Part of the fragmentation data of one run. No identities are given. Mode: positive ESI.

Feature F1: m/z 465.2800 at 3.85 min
87.0446	3
89.0604	20
133.0857	17
145.0863	3
177.1134	5
231.1191	3
422.1824	3
428.2300	100
428.7323	71
429.2323	25
429.7328	4
430.2346	2
444.2009	5
444.7023	4

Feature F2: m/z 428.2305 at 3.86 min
89.0607	4
133.0861	4
144.0773	1
145.0167	1
161.0647	1
166.0897	1
174.0721	1
177.1117	3
189.0433	1
196.0846	1
207.0537	1
218.0983	1
221.1370	1
233.0678	2
240.1132	1
251.0798	1
262.1246	1
277.0956	2
321.1212	1
375.1995	1
403.2083	1
403.7118	1
425.2204	5
425.7235	6
426.2215	2
428.2299	100

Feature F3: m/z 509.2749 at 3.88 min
89.0606	4
133.0867	3
177.1111	1
207.0539	1
211.0911	1
218.1030	1
233.0688	1
251.0801	1
261.1323	1
277.0951	1
305.1573	1
349.1863	2
361.1858	1
393.2085	3
394.2112	1
405.2118	1
437.2350	2
449.2385	2
450.2433	2
450.7480	1
481.2624	2
482.2608	1
484.2523	1
484.7551	1
493.2593	2
494.2581	1
506.2656	11
506.7675	6
507.2674	2
507.7700	1
509.2743	100

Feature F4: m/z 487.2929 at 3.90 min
87.0464	2
89.0605	12
101.0600	2
102.0663	3
133.0860	14
145.0853	2
265.0788	2
422.1785	2
450.2437	100
450.7444	50
451.2471	17
451.7451	6
466.2146	3
466.7133	2

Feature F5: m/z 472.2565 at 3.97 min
89.0607	3
122.0639	1
133.0857	4
144.0775	2
177.1113	2
218.0960	1
221.1382	1
233.0677	1
277.0946	1
447.2421	1
469.2473	6
469.7515	4
470.2497	1
472.2559	100

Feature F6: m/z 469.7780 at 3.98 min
73.0294	20
80.0554	19
87.0449	17
89.0604	92
102.0674	40
111.0726	2
113.0610	3
115.0767	3
117.0911	3
124.0809	30
131.0694	5
133.0856	100
134.0892	3
142.0908	2
144.0755	3
146.0935	6
155.0986	7
175.0963	4
177.1115	28
178.1156	4
221.1375	4
277.0986	2
378.1992	2
468.2421	2

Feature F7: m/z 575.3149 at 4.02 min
89.0605	2
133.0852	1
177.1129	1
349.1806	1
393.2116	1
437.2363	1
449.2340	1
481.2635	2
493.2634	1
525.2892	1
537.2893	1
550.2930	1
569.3151	1
572.3057	7
572.8071	4
573.3071	2
573.8105	1
575.3139	100

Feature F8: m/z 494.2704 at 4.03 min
73.0292	15
80.0555	13
87.0451	13
89.0603	92
90.0635	4
102.0676	34
111.0724	4
115.0742	3
117.0917	3
124.0807	27
131.0694	5
133.0858	100
134.0895	7
146.0933	10
155.0993	9
175.0954	2
177.1116	31
221.1370	3
491.2654	3
494.2691	57

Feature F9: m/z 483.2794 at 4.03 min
89.0619	18
133.0858	8
144.0767	6
481.2599	100

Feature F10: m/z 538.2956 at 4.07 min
89.0604	2
133.0857	2
144.0769	1
166.0886	1
177.1113	2
535.2866	2
535.7881	2
536.2904	1
538.2954	100

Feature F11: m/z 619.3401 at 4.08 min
89.0602	1
133.0856	2
177.1117	1
331.9529	1
349.1812	1
393.2090	1
393.9720	1
413.9773	1
415.9734	1
437.2346	1
455.9870	1
475.9947	1
477.9882	2
481.2603	1
493.2622	1
525.2876	2
537.2869	1
540.0064	5
558.0182	2
569.3143	1
581.3153	1
613.3431	1
616.3315	6
616.8329	4
617.3365	2
619.3403	100

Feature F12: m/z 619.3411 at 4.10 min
89.0605	3
133.0859	4
177.1118	1
269.9380	1
287.9491	1
289.9434	1
291.9384	1
331.9538	2
333.9501	1
351.9577	1
353.9537	1
373.9651	1
393.2097	1
393.9706	3
395.9672	1
413.9747	3
415.9722	2
437.2372	1
455.9852	3
457.9832	1
475.9937	4
477.9897	6
478.9828	1
481.2643	1
493.2634	1
525.2900	2
537.2844	1
540.0066	18
541.0093	1
558.0177	6
569.3133	1
613.3433	1
616.3320	5
616.8338	3
617.3336	1
619.3406	100

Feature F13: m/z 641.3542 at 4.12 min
89.0602	1
133.0861	2
177.1117	1
349.1828	1
393.2107	1
437.2352	1
481.2622	1
525.2874	1
537.2894	1
569.3143	1
613.3430	1
625.3391	1
638.3450	6
638.8466	4
639.3483	2
639.8524	1
641.3536	100

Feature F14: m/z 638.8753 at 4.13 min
87.0448	8
89.0604	68
133.0854	100
134.0892	11
144.0746	16
166.0906	9
177.1118	43
221.1380	11
305.1556	11
349.1830	21
393.2111	19
405.2055	8
437.2380	24
449.2321	9
481.2618	39
482.2642	12
493.2585	13
525.2895	38
526.2853	11
537.2897	14
569.3131	37
570.3229	13
581.3151	19
602.0265	8
613.3419	23
614.3451	11
625.3421	23

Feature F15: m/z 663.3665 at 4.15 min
89.0602	2
133.0860	2
177.1114	1
349.1833	1
393.2089	1
437.2365	1
481.2623	1
525.2886	1
569.3136	1
581.3133	1
613.3395	1
625.3427	1
657.3692	1
660.3586	5
660.8600	4
661.3632	2
661.8647	1
663.3668	100

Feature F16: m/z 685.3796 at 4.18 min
89.0606	2
133.0859	2
166.0904	1
177.1118	1
349.1837	1
393.2082	1
437.2346	1
481.2615	1
525.2881	1
569.3140	1
581.3173	1
613.3400	1
625.3425	1
657.3674	1
682.3713	5
682.8718	3
683.3748	2
683.8754	1
685.3797	100

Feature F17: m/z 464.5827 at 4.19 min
89.0602	32
133.0867	19
177.1126	18
189.0430	12
207.0529	15
233.0703	36
251.0787	15
277.0965	25
361.1818	12
393.2127	12
405.2092	19
437.2369	17
449.2345	16
462.9109	100

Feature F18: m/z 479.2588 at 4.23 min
89.0603	11
133.0860	19
177.1124	13
233.0691	9
251.0790	5
277.0947	7
321.1216	5
349.1865	3
393.2128	4
405.2088	7
437.2367	10
449.2386	6
476.3186	3
477.2527	28
479.2580	100

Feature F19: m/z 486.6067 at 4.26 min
89.0602	100
133.0850	96
177.1122	45
221.1387	17
233.0672	13
271.1290	11
305.1551	17
349.1818	22
361.1820	23
393.2066	33
405.2089	25
437.2353	44
449.2352	51
463.2495	10
481.2605	61
482.2671	10

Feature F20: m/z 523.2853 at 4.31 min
89.0604	7
133.0863	7
144.0774	2
177.1121	4
233.0708	3
251.0789	2
277.0959	3
349.1798	2
405.2084	2
437.2367	2
449.2349	2
481.2598	4
493.2645	4
521.2795	22
521.6118	19
523.2836	100

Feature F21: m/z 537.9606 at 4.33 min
89.0601	6
133.0864	8
144.0782	1
177.1114	4
233.0694	2
277.0966	2
393.2115	1
405.2095	2
437.2354	2
449.2349	2
481.2608	4
482.2602	1
493.2607	2
521.2785	1
525.2865	5
535.3023	4
535.9531	24
536.2884	18
537.9600	100

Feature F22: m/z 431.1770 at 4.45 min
124.9371	14
185.1141	4
186.1180	1
287.0619	13
288.0651	1
425.1598	1
431.1769	100

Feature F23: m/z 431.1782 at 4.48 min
124.9374	16
142.9473	1
185.1145	5
186.1167	1
287.0633	13
288.0656	1
431.1781	100

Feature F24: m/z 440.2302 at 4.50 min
89.0584	4
140.0676	6
155.0673	4
201.1122	19
288.1564	4
332.1798	5
376.2060	4
437.2343	15
440.2297	100

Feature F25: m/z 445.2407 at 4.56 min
149.0250	10
177.1153	5
443.2262	15
445.2422	100

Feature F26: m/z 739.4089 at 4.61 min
215.1269	1
739.4086	100

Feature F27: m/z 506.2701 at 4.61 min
97.0654	4
133.0860	7
177.1102	4
187.0956	5
201.1117	14
299.0569	11
503.2815	96
504.2888	54
506.2693	100

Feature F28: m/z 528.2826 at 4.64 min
201.1122	8
229.1442	12
274.1274	4
289.1636	3
296.1357	3
525.2953	6
526.2818	3
526.6172	5
528.2811	100

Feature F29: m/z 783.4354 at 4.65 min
215.1251	1
783.4351	100

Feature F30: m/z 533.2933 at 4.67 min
133.0873	3
531.2770	18
533.2934	100

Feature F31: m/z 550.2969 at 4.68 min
133.0849	4
199.1330	5
200.1337	2
201.1147	5
202.1169	3
215.1243	4
259.0854	3
449.2303	4
523.1751	3
547.3071	100
548.3145	46
550.2957	92

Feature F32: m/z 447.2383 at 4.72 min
89.0600	3
97.1026	3
125.0950	4
161.0630	2
177.1091	2
189.1126	2
197.1139	3
199.1364	3
215.1266	14
216.1321	3
251.0842	2
315.1117	2
427.2419	3
429.1762	2
447.2380	100

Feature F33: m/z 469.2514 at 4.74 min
79.0545	1
89.0613	1
99.0431	1
107.0866	1
125.0971	4
135.0810	1
144.0781	1
149.0217	2
171.0988	1
196.0838	2
197.1165	2
198.1197	1
199.0912	1
199.1309	1
215.1266	13
216.1311	1
240.1088	2
241.1434	1
249.1228	1
251.0795	2
259.1515	1
277.0999	1
284.1436	1
303.1121	1
305.1558	1
317.1744	1
339.1925	1
349.1831	1
405.7274	1
469.2509	100

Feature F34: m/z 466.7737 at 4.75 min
89.0588	13
121.0743	15
125.0905	10
133.0858	13
197.1161	33
199.0950	11
215.1277	100
237.1135	12
259.1556	14
277.0952	11
305.1611	10
339.1870	15
361.1998	13

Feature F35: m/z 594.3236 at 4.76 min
89.0608	6
101.0602	2
133.0871	3
160.0787	6
171.1035	2
177.1114	4
199.1318	21
215.1264	30
216.1322	3
259.1507	3
419.2348	2
437.2388	3
463.2589	5
464.2563	3
591.3347	100
592.3382	38
594.3209	23

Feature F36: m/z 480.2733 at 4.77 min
83.0867	5
89.0603	18
97.1029	5
107.0853	5
121.0742	5
125.0956	17
133.0864	11
137.1330	5
144.0706	4
149.0247	8
177.1115	10
197.1152	20
199.0934	7
199.1283	6
215.1269	100
216.1319	8
259.1573	4
273.1490	3
295.1616	6
303.1838	4
317.1772	6
339.1905	4
339.6904	4
349.1857	5
361.1626	4
361.2001	4
375.1970	4
383.2174	9
393.2053	6
405.2236	7
471.2657	6
477.2339	5
477.2621	6

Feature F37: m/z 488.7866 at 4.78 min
89.0610	13
95.0827	6
107.0845	6
121.0744	21
125.0954	12
127.0745	7
133.0880	11
144.0758	6
185.1169	14
189.0433	6
197.1173	12
199.1336	11
215.1270	100
216.1341	12
241.1422	5
259.1174	8
265.0813	15
341.1805	22
427.2404	10
485.7646	5
487.2519	6

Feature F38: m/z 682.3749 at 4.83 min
89.0597	5
121.0752	9
133.0855	9
160.0784	8
177.1145	3
197.1171	3
199.1325	21
200.1374	2
201.1120	2
215.1268	36
216.1283	5
259.1519	3
303.1824	4
525.2830	2
533.1638	2
551.3035	3
679.3868	100
680.3922	41
682.3750	94

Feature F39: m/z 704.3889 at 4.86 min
89.0613	15
97.1025	4
99.0452	3
101.0610	3
121.0748	9
125.0969	4
133.0858	11
160.0802	8
175.0956	4
177.1100	8
197.1182	3
199.1322	5
215.1280	66
216.1339	6
259.1519	10
260.1579	4
303.1833	4
329.1931	3
533.1680	5
644.0120	14
644.9979	4
702.3959	4
702.7220	4
704.3867	100

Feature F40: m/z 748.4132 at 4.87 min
79.0571	1
89.0603	2
133.0864	2
134.0882	1
197.1167	1
199.1319	1
215.1281	11
216.1321	1
259.1554	1
303.1783	1
393.2114	1
437.2325	1
525.2844	1
569.3120	1
596.3391	1
613.3442	1
711.8994	1
713.3846	1
744.8794	1
745.4172	1
745.8911	1
746.4174	1
746.7372	1
746.8893	1
748.4141	100

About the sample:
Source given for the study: Marine Sediment
Mass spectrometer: impact
Extract: 50% methanol
Material: marine reef sediment
Method: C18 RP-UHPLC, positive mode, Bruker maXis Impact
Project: SEED Sediment Samples Dec 2018
